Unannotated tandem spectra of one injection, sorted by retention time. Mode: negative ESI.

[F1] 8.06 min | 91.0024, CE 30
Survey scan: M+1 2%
60.6094: 999

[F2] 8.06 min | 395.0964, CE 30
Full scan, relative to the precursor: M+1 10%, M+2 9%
78.9578: 492 / 110.9842: 999

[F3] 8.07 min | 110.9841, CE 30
78.9578: 999 / 110.9840: 33

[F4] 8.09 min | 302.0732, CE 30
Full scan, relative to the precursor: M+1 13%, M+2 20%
61.9870: 999 / 214.4023: 33

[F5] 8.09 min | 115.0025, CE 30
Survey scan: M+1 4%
71.0126: 999 / 115.0029: 125

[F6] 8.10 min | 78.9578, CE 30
62.9628: 6 / 78.9578: 999

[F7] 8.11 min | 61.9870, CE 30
61.9870: 999

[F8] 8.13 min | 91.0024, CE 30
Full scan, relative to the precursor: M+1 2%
69.1784: 999 / 72.7524: 905 / 72.9920: 906

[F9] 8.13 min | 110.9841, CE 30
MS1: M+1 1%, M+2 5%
78.9578: 999 / 110.9841: 46

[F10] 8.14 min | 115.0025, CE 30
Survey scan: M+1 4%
71.0126: 999 / 72.9922: 27 / 94.0961: 28 / 115.0025: 51

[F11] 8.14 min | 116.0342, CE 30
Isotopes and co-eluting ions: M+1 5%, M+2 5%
72.0442: 100 / 74.0234: 999 / 116.0341: 48

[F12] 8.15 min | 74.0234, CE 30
74.0235: 999

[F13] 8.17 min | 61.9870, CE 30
61.9870: 999

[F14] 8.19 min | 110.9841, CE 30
78.9578: 999 / 110.9843: 37

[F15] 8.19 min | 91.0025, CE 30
75.9412: 999

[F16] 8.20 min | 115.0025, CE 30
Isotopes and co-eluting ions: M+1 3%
71.0126: 999 / 115.0024: 156

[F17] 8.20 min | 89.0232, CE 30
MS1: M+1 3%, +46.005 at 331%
53.7348: 101 / 59.0127: 133 / 67.3234: 97 / 72.9919: 89 / 77.3165: 88 / 89.0231: 999

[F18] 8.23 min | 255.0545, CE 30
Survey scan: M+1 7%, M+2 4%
87.0076: 175 / 89.0055: 134 / 101.0057: 47 / 120.9954: 95 / 131.0162: 61 / 133.0495: 35 / 149.0269: 233 / 167.0376: 999 / 255.0546: 558

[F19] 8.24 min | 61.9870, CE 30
61.9870: 999

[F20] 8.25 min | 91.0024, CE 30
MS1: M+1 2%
64.7260: 999 / 70.0550: 924 / 74.5705: 908

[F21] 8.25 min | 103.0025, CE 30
59.0125: 999 / 103.0020: 28

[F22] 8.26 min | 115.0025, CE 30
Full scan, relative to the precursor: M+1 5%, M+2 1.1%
71.0126: 999 / 115.0024: 91

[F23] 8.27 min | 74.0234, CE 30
74.0235: 999

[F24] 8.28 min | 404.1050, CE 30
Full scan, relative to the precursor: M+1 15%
61.9870: 999

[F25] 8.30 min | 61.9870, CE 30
61.9870: 999

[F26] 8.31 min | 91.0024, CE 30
56.9373: 999 / 59.3022: 873 / 71.7365: 805

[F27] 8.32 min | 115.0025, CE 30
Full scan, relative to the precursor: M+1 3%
71.0125: 999 / 115.0025: 118

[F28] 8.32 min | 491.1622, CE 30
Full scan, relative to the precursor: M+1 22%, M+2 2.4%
89.0231: 89 / 131.0339: 40 / 149.0446: 999

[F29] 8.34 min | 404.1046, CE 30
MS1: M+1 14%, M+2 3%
61.9870: 999

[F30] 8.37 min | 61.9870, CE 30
61.9870: 999

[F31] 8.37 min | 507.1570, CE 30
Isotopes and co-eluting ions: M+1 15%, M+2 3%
75.0075: 116 / 129.0185: 37 / 147.0283: 25 / 165.0397: 999

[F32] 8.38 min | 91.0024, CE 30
70.0288: 999 / 72.7409: 989

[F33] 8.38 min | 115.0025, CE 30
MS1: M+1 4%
71.0126: 999 / 115.0026: 117

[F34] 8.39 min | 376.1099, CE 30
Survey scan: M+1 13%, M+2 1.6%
61.9870: 999

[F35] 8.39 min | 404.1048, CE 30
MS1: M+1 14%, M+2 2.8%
61.9870: 999

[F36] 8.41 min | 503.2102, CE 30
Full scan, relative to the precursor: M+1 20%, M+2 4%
128.0344: 27 / 153.0659: 61 / 171.0768: 480 / 189.0876: 999

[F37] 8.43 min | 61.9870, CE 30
61.9870: 999

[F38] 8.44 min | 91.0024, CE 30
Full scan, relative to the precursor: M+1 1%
59.7216: 993 / 72.2569: 999

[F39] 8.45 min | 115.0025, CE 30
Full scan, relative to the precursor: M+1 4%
71.0126: 999 / 115.0025: 135

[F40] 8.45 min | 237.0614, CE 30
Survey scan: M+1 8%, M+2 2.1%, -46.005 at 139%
59.0125: 133 / 71.0126: 89 / 73.0281: 18 / 75.0075: 784 / 85.0283: 29 / 87.0075: 43 / 89.0232: 62 / 101.0232: 81 / 113.0233: 39 / 117.0183: 20 / 119.0340: 29 / 129.0184: 18 / 136.9903: 25 / 237.0616: 999

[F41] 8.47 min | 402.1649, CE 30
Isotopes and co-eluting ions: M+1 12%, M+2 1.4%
127.0503: 109 / 128.0342: 39 / 145.0609: 999 / 242.0799: 25

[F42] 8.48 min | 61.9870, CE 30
61.9870: 999

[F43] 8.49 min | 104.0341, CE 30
72.0078: 523 / 74.0235: 999 / 104.0342: 357

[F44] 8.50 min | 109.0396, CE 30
67.0290: 999 / 82.0283: 386 / 109.0397: 114

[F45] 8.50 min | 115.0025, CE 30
71.0125: 999 / 115.0023: 114

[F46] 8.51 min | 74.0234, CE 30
74.0235: 999

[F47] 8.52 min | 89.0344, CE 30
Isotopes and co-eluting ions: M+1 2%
72.0078: 999 / 89.0344: 203

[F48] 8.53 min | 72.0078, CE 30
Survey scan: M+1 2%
50.1394: 10 / 57.6418: 10 / 72.0078: 999

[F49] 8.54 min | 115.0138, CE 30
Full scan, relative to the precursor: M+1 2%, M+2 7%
71.0126: 804 / 72.0078: 999

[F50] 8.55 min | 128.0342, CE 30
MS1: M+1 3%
82.0287: 13 / 128.0342: 999

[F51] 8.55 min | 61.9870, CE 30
61.9870: 999

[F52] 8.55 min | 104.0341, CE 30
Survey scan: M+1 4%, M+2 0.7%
72.0078: 490 / 74.0235: 999 / 104.0342: 330

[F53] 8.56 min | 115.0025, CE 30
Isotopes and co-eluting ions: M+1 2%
60.9910: 23 / 71.0126: 999 / 72.0078: 501 / 93.0744: 22 / 115.0028: 108

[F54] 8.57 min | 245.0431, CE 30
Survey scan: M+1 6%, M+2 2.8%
78.9578: 198 / 94.9797: 21 / 96.9683: 17 / 152.9949: 737 / 171.0057: 323 / 245.0433: 999

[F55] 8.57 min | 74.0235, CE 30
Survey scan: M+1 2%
74.0235: 999

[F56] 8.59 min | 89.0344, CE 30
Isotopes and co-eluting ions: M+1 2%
72.0078: 999 / 89.0345: 213

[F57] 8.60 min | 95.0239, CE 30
52.0180: 337 / 82.6995: 161 / 89.7693: 189 / 95.0239: 999

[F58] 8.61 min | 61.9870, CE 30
61.9870: 999

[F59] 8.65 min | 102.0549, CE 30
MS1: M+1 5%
84.0442: 8 / 102.0549: 999

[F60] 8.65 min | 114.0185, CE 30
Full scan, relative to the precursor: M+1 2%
62.9555: 23 / 70.0285: 999 / 71.0125: 137 / 88.9154: 25 / 114.0184: 166

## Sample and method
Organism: Arabidopsis thaliana
Instrument: Thermo Q Exactive HF hybrid Orbitrap
Material: plant tissue
Method: HILIC amide, negative mode
Dataset: Arabidopsis Nit1 knockout metabolomics
